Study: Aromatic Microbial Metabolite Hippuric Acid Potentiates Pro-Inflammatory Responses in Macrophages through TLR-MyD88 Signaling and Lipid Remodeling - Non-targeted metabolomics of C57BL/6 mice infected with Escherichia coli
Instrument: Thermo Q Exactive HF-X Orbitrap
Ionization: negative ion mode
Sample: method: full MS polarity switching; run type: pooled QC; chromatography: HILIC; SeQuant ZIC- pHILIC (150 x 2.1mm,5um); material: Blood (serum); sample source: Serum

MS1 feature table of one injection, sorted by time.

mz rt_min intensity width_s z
372.8906 18.72 6.4e5 106 -
219.1755 18.74 3.4e6 11 -
138.0196 18.74 2.3e6 14 -
234.9360 18.74 1.6e6 25 -
78.9591 18.76 1.1e6 16 -
84.0091 18.78 3.2e6 23 -
116.9285 18.78 2.2e6 50 -
191.0198 18.78 2.0e6 22 -
374.8789 18.78 1.5e6 85 1
115.0764 18.78 1.2e6 23 -
275.8821 18.78 8.7e5 118 -
93.0346 18.80 3.0e6 25 -
87.0452 18.80 8.9e5 26 -
272.9243 18.80 4.2e5 92 -
91.0221 18.84 2.0e6 8 -
550.8433 18.85 3.8e5 60 -
174.9526 18.87 5.9e5 10 -
94.9903 18.87 5.5e5 14 -
96.9697 18.89 8.5e5 6 -
219.1756 18.93 3.3e6 13 -
101.0608 18.93 1.1e6 10 -
252.9341 18.93 8.7e5 133 -
330.9115 18.93 3.6e5 126 -
174.9614 18.93 3.4e5 7 -
312.9010 18.93 2.5e5 125 -
120.9722 18.93 2.2e5 79 -
234.9237 18.95 2.4e6 7 -
94.9930 18.95 1.4e6 17 -
121.0295 18.95 1.2e6 25 -
96.9601 18.97 2.2e5 104 -
90.9335 18.99 3.3e5 155 -
90.9714 18.99 2.7e5 148 -
94.9924 19.01 1.2e6 7 -
272.8835 19.01 6.9e5 6 -
195.9059 19.05 1.1e6 18 -
117.9287 19.05 7.9e5 9 1
192.9115 19.05 3.2e5 16 -
114.9341 19.05 3.0e5 17 -
76.9701 19.06 3.2e5 8 -
84.0091 19.12 2.6e6 11 -
163.1129 19.12 8.2e5 6 -
265.1481 19.12 6.0e5 18 1
325.1845 19.12 5.5e5 20 -
218.9207 19.14 3.2e5 25 -
258.9132 19.14 2.3e5 25 -
93.0346 19.20 3.8e6 14 -
91.0221 19.20 2.0e6 15 -
157.1234 19.20 1.4e6 20 -
172.9580 19.20 8.7e5 13 -
96.9698 19.20 8.4e5 21 -
94.9930 19.26 7.3e5 13 -
170.9970 19.26 4.2e5 48 -
76.9701 19.26 3.7e5 9 -
208.0980 19.29 2.1e5 16 1
164.1162 19.31 9.0e5 6 1
138.0197 19.33 2.5e6 38 -
171.1392 19.33 7.0e5 22 -
89.0245 19.33 4.6e5 13 -
233.1912 19.33 3.9e5 12 1
248.9734 19.33 2.1e5 15 -
162.9601 19.35 4.4e5 88 -
122.9675 19.37 3.4e5 128 -
154.9474 19.37 3.2e5 51 -
172.9580 19.39 2.2e6 15 -
232.9248 19.39 3.1e5 53 -
121.0295 19.43 1.4e6 14 -
228.9320 19.43 2.7e5 27 -
91.0221 19.45 2.2e6 15 -
188.9394 19.45 3.1e5 106 -
116.9285 19.47 4.1e6 3 -
93.0346 19.49 4.0e6 5 -
87.0452 19.49 8.7e5 14 -
219.1756 19.51 3.7e6 29 -
89.0245 19.51 5.0e5 12 -
138.0197 19.53 2.5e6 5 -
157.1234 19.53 1.8e6 20 -
121.0295 19.53 1.4e6 6 -
76.9701 19.53 4.6e5 16 -
141.0113 19.53 3.0e5 15 1
351.3114 19.54 2.5e5 46 -
87.0452 19.56 9.0e5 5 -
78.9591 19.56 2.0e5 23 -
219.1756 19.58 3.8e6 8 -
138.0197 19.58 2.5e6 8 -
172.9579 19.58 1.8e6 5 -
84.0091 19.58 1.8e6 105 -
115.0765 19.58 1.5e6 50 -
121.0295 19.58 1.4e6 5 -
96.9697 19.60 9.0e5 207 -
73.0295 19.60 5.7e5 30 -
272.8835 19.66 8.9e5 65 -
117.9286 19.68 5.1e5 28 -
143.1077 19.72 2.2e6 59 -
135.9450 19.74 4.8e5 137 -
76.9701 19.76 5.8e5 43 -
121.0295 19.78 1.5e6 13 -
95.9802 19.78 5.2e5 116 -
143.1077 19.80 2.3e6 48 -
91.0221 19.80 2.1e6 9 -
172.9579 19.80 1.6e6 25 -
87.0452 19.80 1.0e6 24 -
115.0764 19.81 1.5e6 6 -
174.9567 19.89 1.1e6 16 -
91.0221 19.91 2.1e6 17 -
143.9156 19.91 4.6e5 19 -
105.9359 19.91 2.4e5 108 -
115.0764 19.93 1.5e6 13 -
163.1129 19.93 1.0e6 6 -
96.9601 19.93 3.1e5 6 -
138.0197 19.95 2.6e6 24 -
93.0346 20.01 4.1e6 9 -
75.0088 20.01 1.0e6 21 1
100.9856 20.01 6.1e5 51 -
89.0245 20.05 6.8e5 43 -
121.0295 20.07 1.6e6 19 -
128.0353 20.10 4.6e5 58 -
138.0197 20.14 2.6e6 9 -
112.9856 20.16 1.3e6 36 -
163.1129 20.18 7.7e5 16 -
91.0221 20.28 2.2e6 15 -
121.0295 20.28 1.6e6 10 -
112.9856 20.30 1.4e6 8 -
75.0088 20.30 1.2e6 19 -
73.0295 20.30 6.1e5 38 -
157.1234 20.43 2.1e6 59 -
121.0294 20.43 1.8e6 8 -
112.9856 20.43 1.6e6 13 -
89.0244 20.43 7.0e5 29 1
85.9996 20.45 4.5e5 34 -
115.0764 20.51 1.7e6 30 -
75.0087 20.51 1.3e6 8 -
171.1391 20.51 1.2e6 69 -
172.9579 20.51 7.9e5 8 -
91.0221 20.57 2.2e6 28 -
121.0294 20.61 1.7e6 10 -
100.9856 20.61 5.8e5 38 -
76.9700 20.61 4.8e5 22 -
85.0295 20.61 3.8e5 64 -
112.9856 20.68 1.8e6 10 -
172.9579 20.70 7.0e5 16 -
138.0196 20.78 2.8e6 59 -
143.1077 20.78 2.3e6 15 -
112.9856 20.80 1.9e6 7 -
115.0764 20.80 1.8e6 10 -
121.0295 20.80 1.7e6 6 -
89.0244 20.80 6.6e5 5 -
171.1391 20.82 1.3e6 19 -
163.1128 20.84 8.5e5 5 -
143.1077 20.88 2.3e6 9 -
157.1234 20.88 2.3e6 13 -
112.9856 20.88 2.1e6 5 -
73.0295 20.88 6.9e5 27 -
172.9579 20.88 6.1e5 10 -
171.1391 20.90 1.3e6 5 -
76.9700 20.92 4.6e5 8 -
115.0764 20.95 1.8e6 6 -
194.9059 20.97 1.0e6 46 -
129.0921 20.97 9.1e5 264 -
73.0295 21.01 6.9e5 7 -
121.0294 21.03 1.8e6 14 -
128.0353 21.03 4.1e5 15 -
163.1129 21.05 9.9e5 14 -
91.0221 21.07 2.2e6 7 -
75.0087 21.07 1.6e6 20 -
154.0873 21.07 4.4e5 49 -
85.9996 21.07 3.6e5 58 -
112.9856 21.11 2.1e6 17 -
163.1129 21.13 8.4e5 3 -
100.9856 21.13 5.1e5 97 -
219.1755 21.15 4.1e6 96 -
91.0221 21.15 2.1e6 5 -
101.0608 21.15 1.6e6 134 -
89.0244 21.15 7.4e5 30 -
76.9700 21.17 5.2e5 16 -
73.0295 21.24 7.6e5 20 -
85.0295 21.24 5.1e5 31 -
163.1129 21.28 9.1e5 13 -
121.0295 21.30 1.9e6 6 -
75.0088 21.30 1.7e6 13 -
169.0983 21.30 4.1e5 123 -
138.0197 21.32 2.6e6 7 -
112.9856 21.32 2.3e6 14 -
143.1077 21.38 2.4e6 32 -
157.1234 21.38 2.3e6 31 -
121.0295 21.38 1.9e6 6 -
115.0764 21.38 1.9e6 30 -
171.1391 21.38 1.5e6 37 -
129.0921 21.38 9.5e5 24 -
154.0874 21.38 4.6e5 23 -
138.0196 21.40 2.8e6 36 -
91.0221 21.40 2.3e6 46 -
75.0087 21.40 1.7e6 9 -
163.1129 21.45 9.5e5 29 -
135.9709 21.45 4.2e5 97 -
76.9701 21.47 4.9e5 17 -
116.9285 21.51 1.4e6 28 -
85.0295 21.51 5.8e5 21 -
121.0294 21.55 1.9e6 8 -
115.0764 21.57 2.0e6 21 -
166.0543 21.61 2.9e6 146 -
